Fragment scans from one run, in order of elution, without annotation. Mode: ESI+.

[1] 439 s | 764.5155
184.0728 : 6; 579.5341 : 100

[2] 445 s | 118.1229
58.0690 : 18; 72.0826 : 17; 74.0627 : 5; 86.0981 : 100
100.1102 : 3; 101.1202 : 9; 118.1231 : 88

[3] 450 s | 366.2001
88.1150 : 42; 201.0482 : 12; 279.0917 : 100; 349.3003 : 4
366.1951 : 25

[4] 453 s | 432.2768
88.1168 : 11; 89.0614 : 6; 133.0778 : 5; 133.0855 : 3
177.1129 : 4; 221.1427 : 8; 397.2060 : 6; 397.2693 : 7
415.2530 : 60; 432.2762 : 100

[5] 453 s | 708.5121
495.2624 : 9; 551.3267 : 10; 579.5118 : 1; 593.5215 : 4
593.5502 : 2; 607.3885 : 16; 607.4143 : 2; 663.4474 : 29
708.5021 : 100

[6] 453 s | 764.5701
101.1074 : 1; 102.1280 : 10; 579.5330 : 39; 663.4539 : 4
764.5665 : 100

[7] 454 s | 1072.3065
221.0835 : 2; 223.0628 : 2; 266.9984 : 2; 281.0504 : 8
295.1022 : 1; 297.0815 : 2; 341.0172 : 7; 355.0689 : 25
371.1003 : 27; 415.0337 : 2; 429.0873 : 19; 445.1186 : 21
503.1057 : 10; 519.1375 : 4; 577.1248 : 3; 593.1548 : 1
667.1711 : 1; 799.1807 : 1; 815.2108 : 1; 1021.2346 : 2
1037.2662 : 22; 1072.3002 : 100

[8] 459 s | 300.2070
69.0746 : 4; 81.0721 : 4; 88.1141 : 14; 89.0605 : 8
97.0669 : 4; 119.0866 : 4; 125.0975 : 5; 130.9415 : 8
133.0865 : 12; 171.0226 : 6; 171.1382 : 5; 177.1079 : 5
177.1593 : 5; 186.9984 : 4; 188.0033 : 4; 205.2004 : 4
219.1775 : 6; 247.1703 : 15; 247.2075 : 4; 247.2434 : 10
265.1797 : 24; 265.2159 : 15; 265.2557 : 17; 283.1132 : 4
283.1777 : 100; 283.2263 : 14; 283.2639 : 48; 300.2074 : 55

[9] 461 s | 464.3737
74.0986 : 100; 171.1383 : 5; 326.9792 : 8; 343.0171 : 13
431.0768 : 8; 447.0974 : 11; 447.1182 : 8; 464.3727 : 93

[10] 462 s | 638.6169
59.0631 : 21; 74.1004 : 8; 88.1134 : 4; 102.1309 : 2
281.2957 : 3; 282.2825 : 10; 537.3914 : 7; 565.5638 : 22
638.6113 : 100

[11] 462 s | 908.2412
223.0637 : 2; 266.9977 : 2; 281.0504 : 6; 297.0815 : 2
341.0156 : 7; 355.0692 : 20; 371.1001 : 24; 415.0345 : 1
429.0858 : 11; 445.1175 : 18; 447.0933 : 1; 503.1071 : 2
519.1345 : 4; 521.1204 : 1; 908.2350 : 100

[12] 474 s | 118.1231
58.0682 : 16; 72.0831 : 18; 74.0615 : 5; 86.0977 : 100
100.1131 : 6; 101.1206 : 11; 118.1229 : 91

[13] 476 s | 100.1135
55.0575 : 73; 55.0691 : 11; 58.0679 : 17; 58.0736 : 3
58.0781 : 3; 59.0570 : 12; 83.0867 : 66; 100.1144 : 100

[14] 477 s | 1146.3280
221.0836 : 1; 223.0629 : 1; 266.9978 : 1; 281.0502 : 4
295.1015 : 1; 297.0819 : 1; 341.0176 : 4; 355.0690 : 16
369.1221 : 1; 371.1007 : 16; 415.0370 : 1; 429.0885 : 14
445.1201 : 13; 503.1065 : 6; 519.1367 : 3; 577.1263 : 1
593.1552 : 1; 651.1482 : 1; 741.1985 : 1; 873.1987 : 1
889.2336 : 1; 1095.2590 : 1; 1111.2892 : 16; 1146.3232 : 100

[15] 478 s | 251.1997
59.0514 : 7; 67.0570 : 5; 102.1279 : 4; 117.0911 : 6
121.0293 : 14; 149.0228 : 100; 149.0556 : 7; 163.1082 : 3
177.0562 : 23; 205.1178 : 13; 209.1822 : 5; 216.1335 : 5
233.1056 : 3; 233.1243 : 10; 234.2064 : 5

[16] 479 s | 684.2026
147.0647 : 2; 207.0319 : 4; 221.0839 : 7; 266.9987 : 3
281.0508 : 5; 295.1029 : 2; 341.0178 : 24; 355.0697 : 18
400.9833 : 3; 429.0884 : 41; 489.0541 : 2; 684.2007 : 100

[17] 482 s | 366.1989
88.1133 : 35; 201.0452 : 10; 279.0933 : 100; 331.2534 : 4
366.1982 : 32

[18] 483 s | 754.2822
59.0597 : 2; 88.1125 : 41; 481.3926 : 1; 577.5252 : 6
579.5259 : 10; 581.5532 : 4; 625.0283 : 6; 631.9106 : 1
737.6165 : 2; 754.2816 : 100

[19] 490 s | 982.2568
223.0641 : 1; 266.9991 : 1; 281.0506 : 4; 297.0820 : 2
341.0172 : 4; 355.0693 : 15; 371.1004 : 19; 415.0388 : 1
429.0886 : 8; 445.1194 : 13; 503.1077 : 2; 519.1379 : 3
982.2546 : 100

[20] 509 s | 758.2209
147.0652 : 3; 207.0316 : 2; 221.0839 : 5; 266.9991 : 1
281.0509 : 24; 295.1031 : 2; 326.9652 : 2; 341.0181 : 11
355.0697 : 9; 369.1222 : 1; 415.0377 : 8; 429.0887 : 15
475.0034 : 1; 503.1070 : 21; 741.1929 : 1; 755.7873 : 1
758.2187 : 100

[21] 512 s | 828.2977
88.1136 : 34; 201.0318 : 3; 219.1691 : 2; 227.1938 : 1
243.0799 : 3; 352.1432 : 1; 708.4899 : 1; 743.4498 : 4
766.4174 : 3; 768.1473 : 1; 768.4114 : 1; 768.5170 : 2
811.5590 : 3; 811.6748 : 1; 828.2998 : 100

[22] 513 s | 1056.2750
223.0625 : 1; 266.9978 : 1; 281.0507 : 2; 297.0818 : 1
341.0175 : 3; 355.0694 : 11; 371.1002 : 16; 415.0363 : 1
429.0866 : 7; 445.1187 : 10; 503.1073 : 2; 519.1373 : 2
593.1550 : 1; 1056.2715 : 100

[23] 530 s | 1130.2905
266.9982 : 1; 281.0507 : 2; 297.0819 : 1; 341.0169 : 3
355.0690 : 10; 371.1004 : 15; 429.0873 : 6; 445.1187 : 11
503.1075 : 2; 519.1368 : 2; 1130.2914 : 100

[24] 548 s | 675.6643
360.3512 : 63; 640.6256 : 100; 658.6373 : 8; 675.6627 : 22

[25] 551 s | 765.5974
580.5372 : 20; 664.6479 : 6; 680.6192 : 93; 683.6252 : 12
703.6085 : 9; 765.5942 : 100

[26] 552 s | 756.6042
337.2404 : 16; 397.2929 : 2; 636.5328 : 1; 696.5844 : 32
756.6051 : 100

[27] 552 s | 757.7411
83.0863 : 1; 100.1132 : 23; 337.2418 : 9; 338.2438 : 7
397.2942 : 1; 398.2966 : 2; 696.5921 : 1; 697.5883 : 25
757.7436 : 100

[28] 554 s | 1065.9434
149.0231 : 12; 167.0320 : 4; 261.1457 : 3; 279.1565 : 7
360.3511 : 5; 391.2838 : 100; 408.3137 : 3; 640.6256 : 88
658.6467 : 3; 675.6677 : 19; 1065.9491 : 23

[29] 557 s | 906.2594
147.0651 : 1; 207.0317 : 1; 221.0838 : 4; 266.9986 : 1
281.0509 : 5; 295.1036 : 2; 341.0176 : 6; 355.0699 : 15
369.1217 : 1; 400.9850 : 1; 415.0368 : 1; 429.0889 : 22
489.0553 : 1; 503.1078 : 2; 577.1255 : 1; 651.1454 : 1
889.2341 : 2; 906.2579 : 100

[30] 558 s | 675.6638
360.3518 : 14; 640.6281 : 100; 675.6642 : 14

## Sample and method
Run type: standard
Material: standard lipid mix
Dataset: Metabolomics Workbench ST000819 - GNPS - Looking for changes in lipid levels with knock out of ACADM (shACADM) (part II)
